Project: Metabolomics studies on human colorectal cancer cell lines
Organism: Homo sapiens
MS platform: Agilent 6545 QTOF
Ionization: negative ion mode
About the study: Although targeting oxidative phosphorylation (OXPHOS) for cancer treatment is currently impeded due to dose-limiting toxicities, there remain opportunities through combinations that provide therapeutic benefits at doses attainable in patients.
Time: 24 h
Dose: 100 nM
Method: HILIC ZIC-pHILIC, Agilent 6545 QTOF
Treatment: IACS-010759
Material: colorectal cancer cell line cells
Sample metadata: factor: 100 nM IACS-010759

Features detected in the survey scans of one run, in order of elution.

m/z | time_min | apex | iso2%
73.030 | 17.77 | 2.5e3 | -
129.033 | 17.78 | 5.4e3 | -
78.959 | 17.79 | 6.5e3 | -
99.009 | 17.79 | 2.4e3 | -
60.994 | 17.81 | 1.1e4 | -
61.003 | 17.81 | 5.8e3 | -
71.025 | 17.81 | 2.3e3 | -
440.882 | 17.82 | 3.2e3 | -
292.911 | 17.82 | 2.8e3 | -
162.960 | 17.84 | 3.6e3 | -
562.897 | 17.85 | 3.1e3 | -
394.998 | 17.85 | 2.8e3 | -
144.990 | 17.86 | 2.3e3 | -
506.830 | 17.87 | 3.6e3 | -
400.866 | 17.89 | 8.8e3 | -
275.124 | 17.89 | 4.3e3 | -
400.890 | 17.89 | 4.3e3 | -
275.143 | 17.89 | 2.4e3 | -
144.975 | 17.90 | 3.5e3 | -
154.037 | 17.91 | 3.1e3 | -
231.004 | 17.91 | 3.0e3 | -
156.960 | 17.93 | 3.7e3 | -
334.124 | 17.93 | 2.9e3 | -
294.922 | 17.94 | 6.8e3 | -
74.035 | 17.94 | 5.7e3 | -
612.794 | 17.94 | 2.3e3 | -
334.895 | 17.95 | 9.6e3 | -
188.955 | 17.96 | 7.0e3 | -
126.031 | 17.96 | 2.8e3 | -
144.027 | 17.96 | 2.1e3 | -
352.096 | 17.98 | 3.2e3 | -
105.051 | 17.98 | 3.0e3 | -
214.914 | 17.98 | 2.3e3 | -
188.035 | 17.99 | 4.2e3 | -
337.964 | 17.99 | 2.3e3 | -
228.949 | 18.00 | 6.0e3 | -
277.999 | 18.00 | 4.0e3 | -
283.263 | 18.00 | 2.6e3 | -
111.001 | 18.01 | 2.2e3 | -
278.019 | 18.01 | 2.1e3 | -
234.924 | 18.02 | 4.4e3 | -
377.937 | 18.02 | 2.6e3 | -
231.059 | 18.03 | 6.7e3 | -
440.860 | 18.03 | 5.6e3 | -
120.053 | 18.03 | 4.0e3 | -
394.996 | 18.03 | 2.5e3 | -
546.822 | 18.03 | 2.4e3 | -
603.984 | 18.03 | 2.3e3 | -
271.973 | 18.03 | 2.2e3 | -
824.720 | 18.03 | 2.1e3 | -
189.012 | 18.04 | 4.4e3 | -
86.012 | 18.04 | 4.0e3 | -
188.017 | 18.05 | 4.0e3 | -
443.908 | 18.05 | 2.9e3 | -
334.916 | 18.07 | 5.1e3 | -
231.077 | 18.07 | 3.3e3 | -
189.030 | 18.08 | 3.6e3 | -
233.942 | 18.08 | 2.9e3 | -
229.011 | 18.08 | 2.3e3 | -
444.995 | 18.12 | 2.5e3 | -
322.043 | 18.14 | 2.5e3 | -
562.896 | 18.16 | 2.9e3 | -
325.113 | 18.17 | 5.8e3 | -
255.233 | 18.17 | 2.2e3 | -
257.933 | 18.18 | 2.4e3 | -
122.982 | 18.22 | 8.8e3 | -
325.134 | 18.23 | 3.2e3 | -
352.861 | 18.28 | 2.9e3 | -
259.022 | 18.34 | 9.1e3 | -
145.029 | 18.34 | 6.0e3 | -
458.824 | 18.34 | 2.1e3 | -
101.037 | 18.35 | 6.5e3 | -
560.898 | 18.37 | 5.6e3 | -
286.889 | 18.37 | 2.5e3 | -
331.000 | 18.37 | 2.4e3 | -
417.094 | 18.38 | 3.9e3 | -
120.053 | 18.39 | 4.6e3 | -
234.926 | 18.39 | 3.4e3 | -
224.915 | 18.40 | 2.4e3 | -
603.985 | 18.40 | 2.3e3 | -
103.004 | 18.41 | 4.0e3 | -
382.549 | 18.43 | 2.5e3 | -
103.016 | 18.44 | 2.2e3 | -
239.157 | 18.44 | 2.1e3 | -
238.996 | 18.45 | 2.4e3 | -
158.944 | 18.45 | 2.2e3 | -
147.029 | 18.45 | 2.1e3 | -
234.922 | 18.46 | 4.2e3 | -
234.939 | 18.46 | 2.2e3 | -
549.950 | 18.47 | 7.8e3 | -
417.095 | 18.47 | 3.8e3 | -
571.931 | 18.49 | 4.5e3 | -
134.061 | 18.51 | 2.8e3 | -
593.913 | 18.53 | 3.5e3 | -
426.020 | 18.53 | 2.8e3 | -
334.061 | 18.53 | 2.3e3 | -
560.898 | 18.54 | 5.4e3 | -
507.013 | 18.55 | 3.6e3 | -
120.053 | 18.56 | 4.0e3 | -
168.990 | 18.56 | 2.6e3 | -
444.994 | 18.58 | 2.2e3 | -
238.996 | 18.60 | 2.2e3 | -
257.929 | 18.60 | 2.1e3 | -
333.079 | 18.61 | 8.1e3 | -
117.008 | 18.61 | 2.6e3 | -
400.890 | 18.65 | 2.9e3 | -
562.898 | 18.67 | 2.6e3 | -
337.925 | 18.70 | 4.2e3 | -
237.005 | 18.71 | 3.3e3 | -
87.021 | 18.71 | 2.7e3 | -
235.990 | 18.71 | 2.3e3 | -
281.002 | 18.72 | 2.9e3 | -
259.018 | 18.73 | 3.7e3 | -
155.011 | 18.73 | 2.6e3 | -
236.987 | 18.74 | 6.1e3 | -
154.995 | 18.74 | 5.2e3 | -
1054.011 | 18.74 | 4.6e3 | -
116.020 | 18.75 | 5.1e3 | -
334.916 | 18.75 | 3.6e3 | -
116.007 | 18.76 | 9.7e3 | -
163.024 | 18.76 | 4.0e3 | -
163.040 | 18.76 | 2.5e3 | -
87.009 | 18.78 | 4.3e3 | -
238.996 | 18.78 | 2.5e3 | -
560.898 | 18.80 | 5.5e3 | -
603.985 | 18.80 | 2.1e3 | -
72.994 | 18.81 | 3.1e3 | -
402.993 | 18.82 | 7.4e3 | -
132.923 | 18.84 | 2.5e3 | -
294.922 | 18.85 | 4.9e3 | -
394.997 | 18.85 | 3.0e3 | -
111.001 | 18.85 | 2.2e3 | -
400.890 | 18.88 | 2.6e3 | -
587.027 | 18.91 | 3.9e3 | -
565.046 | 18.92 | 1.0e4 | -
609.007 | 18.93 | 2.5e3 | -
144.990 | 18.93 | 2.2e3 | -
444.993 | 18.94 | 2.3e3 | -
120.053 | 18.97 | 4.0e3 | -
196.904 | 18.97 | 2.4e3 | -
566.047 | 18.97 | 2.3e3 | -
394.975 | 18.98 | 5.5e3 | -
271.999 | 18.99 | 4.5e3 | -
100.986 | 18.99 | 3.1e3 | -
331.000 | 18.99 | 2.5e3 | -
198.971 | 19.01 | 5.8e3 | -
294.922 | 19.03 | 4.9e3 | -
352.097 | 19.03 | 4.3e3 | -
257.932 | 19.03 | 2.4e3 | -
194.939 | 19.05 | 2.8e3 | -
311.900 | 19.05 | 2.1e3 | -
313.948 | 19.07 | 2.3e3 | -
199.954 | 19.07 | 2.2e3 | -
234.924 | 19.08 | 5.9e3 | -
234.940 | 19.09 | 3.1e3 | -
350.869 | 19.11 | 2.8e3 | -
189.049 | 19.15 | 4.0e3 | -
137.936 | 19.15 | 3.7e3 | -
416.840 | 19.15 | 2.3e3 | -
306.096 | 19.16 | 3.3e3 | -
258.939 | 19.17 | 4.4e3 | -
233.942 | 19.18 | 4.5e3 | -
362.049 | 19.18 | 3.9e3 | -
339.925 | 19.18 | 2.1e3 | -
237.143 | 19.19 | 3.9e3 | -
238.996 | 19.19 | 2.4e3 | -
394.997 | 19.19 | 2.3e3 | -
189.051 | 19.20 | 4.5e3 | -
334.915 | 19.22 | 2.8e3 | -
255.232 | 19.24 | 2.4e3 | -
430.971 | 19.25 | 2.2e3 | -
261.017 | 19.25 | 2.1e3 | -
95.992 | 19.26 | 6.4e3 | -
146.025 | 19.26 | 4.5e3 | -
144.045 | 19.26 | 2.8e3 | -
234.922 | 19.28 | 6.8e3 | -
214.913 | 19.28 | 3.5e3 | -
425.078 | 19.28 | 3.1e3 | -
221.059 | 19.28 | 3.0e3 | -
275.087 | 19.28 | 2.1e3 | -
293.890 | 19.29 | 3.0e3 | -
131.007 | 19.29 | 2.5e3 | -
418.075 | 19.31 | 3.1e3 | -
440.131 | 19.31 | 2.9e3 | -
330.979 | 19.32 | 4.7e3 | -
313.951 | 19.32 | 3.1e3 | -
196.903 | 19.32 | 2.4e3 | -
313.930 | 19.33 | 5.6e3 | -
352.097 | 19.33 | 4.5e3 | -
391.906 | 19.33 | 2.4e3 | -
233.924 | 19.34 | 8.6e3 | -
234.004 | 19.34 | 5.4e3 | -
120.053 | 19.34 | 5.1e3 | -
194.905 | 19.34 | 3.5e3 | -
494.992 | 19.35 | 2.8e3 | -
257.924 | 19.35 | 2.7e3 | -
292.911 | 19.36 | 6.5e3 | -
77.970 | 19.36 | 6.3e3 | -
77.981 | 19.36 | 3.5e3 | -
370.867 | 19.36 | 2.7e3 | -
353.078 | 19.36 | 2.2e3 | -
173.973 | 19.37 | 9.7e3 | -
310.901 | 19.38 | 7.4e3 | -
146.040 | 19.40 | 2.3e3 | -
156.946 | 19.41 | 8.0e3 | -
744.081 | 19.42 | 3.2e3 | -
231.004 | 19.42 | 2.6e3 | -
155.962 | 19.43 | 5.8e3 | -
197.958 | 19.44 | 3.9e3 | -
422.067 | 19.47 | 3.4e3 | -
316.998 | 19.49 | 2.8e3 | -
371.538 | 19.50 | 3.9e3 | -
239.158 | 19.50 | 2.7e3 | -
238.978 | 19.51 | 4.7e3 | -
215.050 | 19.51 | 3.2e3 | -
242.070 | 19.51 | 2.2e3 | -
417.094 | 19.52 | 5.7e3 | -
170.997 | 19.52 | 2.9e3 | -
233.020 | 19.52 | 2.8e3 | -
132.030 | 19.52 | 2.7e3 | -
306.097 | 19.52 | 2.4e3 | -
137.987 | 19.54 | 2.7e3 | -
293.175 | 19.55 | 2.7e3 | -
299.009 | 19.55 | 2.6e3 | -
221.029 | 19.56 | 9.0e3 | -
338.065 | 19.58 | 2.5e3 | -
403.082 | 19.58 | 2.1e3 | -
61.999 | 19.59 | 1.0e4 | -
89.024 | 19.59 | 3.1e3 | -
394.997 | 19.59 | 2.9e3 | -
190.031 | 19.59 | 2.9e3 | -
305.010 | 19.59 | 2.2e3 | -
155.066 | 19.60 | 3.5e3 | -
282.054 | 19.60 | 2.9e3 | -
240.024 | 19.60 | 2.6e3 | -
147.029 | 19.60 | 2.3e3 | -
155.081 | 19.60 | 2.2e3 | -
125.038 | 19.61 | 9.8e3 | -
282.033 | 19.61 | 4.7e3 | -
99.021 | 19.62 | 1.0e4 | -
85.030 | 19.62 | 7.6e3 | -
241.030 | 19.62 | 7.6e3 | -
162.049 | 19.62 | 7.0e3 | -
129.019 | 19.62 | 3.2e3 | -
283.048 | 19.63 | 8.8e3 | -
361.006 | 19.63 | 4.8e3 | -
118.051 | 19.63 | 2.4e3 | -
307.001 | 19.63 | 2.3e3 | -
334.124 | 19.63 | 2.2e3 | -
241.051 | 19.64 | 5.5e3 | -
177.040 | 19.64 | 5.1e3 | -
85.041 | 19.64 | 4.3e3 | -
71.024 | 19.64 | 4.2e3 | -
101.036 | 19.64 | 4.1e3 | -
217.030 | 19.64 | 3.1e3 | -
143.035 | 19.64 | 3.1e3 | -
234.022 | 19.64 | 2.8e3 | -
177.056 | 19.64 | 2.7e3 | -
311.168 | 19.64 | 2.2e3 | -
367.105 | 19.65 | 9.6e3 | -
101.025 | 19.65 | 8.2e3 | -
117.033 | 19.65 | 6.5e3 | -
223.063 | 19.65 | 4.6e3 | -
83.014 | 19.65 | 3.0e3 | -
222.014 | 19.65 | 2.7e3 | -
188.997 | 19.65 | 2.4e3 | -
141.034 | 19.67 | 5.8e3 | -
367.126 | 19.67 | 5.0e3 | -
237.143 | 19.67 | 4.9e3 | -
73.030 | 19.67 | 4.1e3 | -
174.972 | 19.67 | 3.6e3 | -
366.107 | 19.67 | 2.7e3 | -
126.028 | 19.67 | 2.3e3 | -
223.045 | 19.68 | 9.9e3 | -
360.142 | 19.68 | 9.6e3 | -
201.055 | 19.68 | 7.6e3 | -
97.030 | 19.68 | 6.5e3 | -
215.032 | 19.68 | 5.4e3 | -
361.028 | 19.68 | 2.5e3 | -
113.024 | 19.69 | 4.5e3 | -
97.042 | 19.69 | 3.2e3 | -
78.978 | 19.69 | 2.8e3 | -
113.037 | 19.69 | 2.8e3 | -
242.070 | 19.69 | 2.5e3 | -
239.040 | 19.70 | 8.9e3 | -
71.014 | 19.70 | 7.1e3 | -
205.069 | 19.70 | 3.9e3 | -
352.097 | 19.70 | 3.7e3 | -
159.045 | 19.70 | 3.1e3 | -
182.063 | 19.70 | 2.6e3 | -
111.009 | 19.70 | 2.4e3 | -
79.019 | 19.70 | 2.2e3 | -
611.142 | 19.71 | 4.0e3 | -
60.010 | 19.71 | 2.5e3 | -
204.056 | 19.71 | 2.3e3 | -
159.030 | 19.72 | 6.1e3 | -
205.052 | 19.73 | 7.6e3 | -
306.098 | 19.73 | 2.1e3 | -
257.925 | 19.74 | 2.3e3 | -
298.988 | 19.76 | 4.2e3 | -
337.925 | 19.77 | 3.7e3 | -
217.011 | 19.77 | 3.6e3 | -
257.003 | 19.78 | 4.8e3 | -
242.051 | 19.78 | 4.4e3 | -
257.030 | 19.79 | 3.8e3 | -
322.975 | 19.79 | 3.6e3 | -
562.897 | 19.82 | 2.5e3 | -
417.094 | 19.87 | 4.8e3 | -
444.994 | 19.88 | 2.4e3 | -
174.957 | 19.90 | 9.8e3 | -
244.905 | 19.90 | 3.2e3 | -
156.960 | 19.91 | 3.6e3 | -
394.997 | 19.91 | 2.8e3 | -
560.898 | 19.93 | 4.4e3 | -
562.896 | 19.93 | 2.3e3 | -
292.911 | 19.94 | 2.6e3 | -
494.993 | 19.94 | 2.1e3 | -
204.930 | 19.96 | 3.6e3 | -
603.985 | 19.97 | 2.4e3 | -
241.964 | 19.97 | 2.2e3 | -
482.983 | 19.98 | 3.3e3 | -
310.875 | 20.00 | 3.1e3 | -
444.995 | 20.02 | 2.5e3 | -
482.960 | 20.04 | 7.2e3 | -
233.942 | 20.04 | 2.8e3 | -
504.940 | 20.04 | 2.3e3 | -
257.929 | 20.04 | 2.3e3 | -
204.913 | 20.05 | 6.8e3 | -
366.843 | 20.05 | 2.3e3 | -
306.098 | 20.07 | 2.2e3 | -
326.850 | 20.08 | 3.6e3 | -
156.960 | 20.12 | 3.3e3 | -
562.897 | 20.12 | 2.4e3 | -
382.816 | 20.17 | 2.9e3 | -
294.981 | 20.17 | 2.3e3 | -
337.925 | 20.20 | 3.1e3 | -
588.073 | 20.21 | 2.1e3 | -
174.971 | 20.24 | 4.0e3 | -
71.025 | 20.26 | 3.4e3 | -
417.093 | 20.26 | 3.3e3 | -
442.016 | 20.26 | 3.2e3 | -
222.885 | 20.26 | 2.1e3 | -
339.009 | 20.27 | 3.7e3 | -
71.014 | 20.30 | 5.6e3 | -
338.987 | 20.31 | 6.9e3 | -
138.956 | 20.31 | 3.8e3 | -
255.232 | 20.31 | 2.6e3 | -
306.097 | 20.31 | 2.4e3 | -
155.067 | 20.32 | 2.4e3 | -
342.824 | 20.36 | 4.9e3 | -
603.985 | 20.39 | 2.1e3 | -
174.971 | 20.42 | 3.0e3 | -
337.925 | 20.42 | 2.8e3 | -
138.019 | 20.42 | 2.2e3 | -
276.853 | 20.46 | 5.9e3 | -
331.001 | 20.46 | 2.2e3 | -
220.905 | 20.48 | 4.8e3 | -
220.887 | 20.50 | 9.3e3 | -
276.873 | 20.53 | 3.3e3 | -
138.942 | 20.55 | 7.5e3 | -
236.879 | 20.56 | 5.0e3 | -
85.041 | 20.56 | 3.4e3 | -
358.821 | 20.57 | 3.2e3 | -
236.861 | 20.58 | 8.3e3 | -
414.765 | 20.58 | 3.0e3 | -
85.030 | 20.59 | 6.5e3 | -
358.798 | 20.60 | 5.6e3 | -
417.094 | 20.60 | 2.9e3 | -
374.772 | 20.60 | 2.8e3 | -
72.970 | 20.61 | 4.8e3 | -
360.796 | 20.61 | 2.2e3 | -
173.007 | 20.62 | 4.6e3 | -
480.736 | 20.62 | 3.0e3 | -
129.019 | 20.64 | 6.1e3 | -
129.033 | 20.64 | 2.8e3 | -
173.026 | 20.64 | 2.4e3 | -
231.004 | 20.64 | 2.2e3 | -
496.710 | 20.66 | 2.4e3 | -
192.023 | 20.71 | 3.6e3 | -
336.817 | 20.71 | 2.2e3 | -
154.915 | 20.73 | 5.8e3 | -
258.940 | 20.73 | 3.6e3 | -
111.021 | 20.75 | 3.8e3 | -
87.009 | 20.75 | 3.2e3 | -
155.066 | 20.75 | 2.5e3 | -
160.965 | 20.77 | 8.3e3 | -
116.973 | 20.77 | 5.1e3 | -
100.999 | 20.77 | 2.3e3 | -
292.827 | 20.78 | 3.2e3 | -
72.981 | 20.78 | 2.6e3 | -
358.819 | 20.79 | 2.4e3 | -
111.009 | 20.80 | 6.8e3 | -
1047.903 | 20.80 | 3.0e3 | -
78.978 | 20.83 | 2.7e3 | -
116.959 | 20.84 | 9.9e3 | -
120.053 | 20.89 | 5.1e3 | -
96.960 | 20.92 | 9.4e3 | -
417.094 | 20.94 | 2.6e3 | -
394.998 | 20.95 | 2.1e3 | -
358.820 | 20.98 | 3.0e3 | -
